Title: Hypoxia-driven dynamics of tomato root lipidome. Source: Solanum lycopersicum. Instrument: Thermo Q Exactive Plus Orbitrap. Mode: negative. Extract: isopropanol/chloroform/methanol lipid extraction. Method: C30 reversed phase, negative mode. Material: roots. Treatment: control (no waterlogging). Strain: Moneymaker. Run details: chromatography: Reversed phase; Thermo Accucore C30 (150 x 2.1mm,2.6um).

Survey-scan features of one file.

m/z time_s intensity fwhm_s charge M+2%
160.8879 1580 1.5e5 8 - -
328.0583 1580 8.5e4 82 - -
887.6987 1581 4.1e5 8 1 21
146.9222 1581 2.5e5 16 - -
717.4788 1581 7.9e4 8 2 -
597.1890 1583 3.0e5 19 1 14
407.1690 1585 2.5e5 66 - -
583.1365 1585 1.7e5 11 1 -
280.8985 1588 3.5e5 11 1 -
319.8729 1588 1.1e5 11 - -
251.8854 1588 8.1e4 18 - -
197.9626 1590 7.2e5 10 - -
180.9723 1590 3.7e5 10 - -
246.8524 1590 2.6e5 10 - -
154.9727 1590 2.4e5 10 - -
195.0245 1590 2.0e5 8 - -
250.8471 1590 1.8e5 10 - -
261.9143 1590 1.7e5 152 - -
294.9504 1590 1.4e5 21 - -
264.9344 1590 1.3e5 8 - -
243.8535 1590 1.1e5 10 - -
173.8683 1590 7.9e4 21 - -
239.0596 1591 6.4e5 8 - -
313.0788 1591 4.3e5 8 - -
165.0400 1591 3.3e5 8 - -
223.0280 1591 2.6e5 8 - -
174.8281 1591 1.8e5 23 - -
190.8587 1591 1.3e5 11 - -
135.8936 1593 2.8e5 21 - -
132.8990 1593 1.2e5 21 - -
161.8847 1593 1.0e5 65 - -
913.7144 1596 4.3e5 6 1 -
122.9682 1596 2.2e5 19 - -
212.8454 1596 1.1e5 39 - -
146.9223 1598 2.5e5 19 - -
901.7144 1598 1.6e5 11 1 -
724.4876 1598 1.1e5 8 2 -
709.5713 1599 1.9e5 8 1 -
597.1890 1601 3.3e5 55 1 -
583.1366 1601 1.3e5 11 1 -
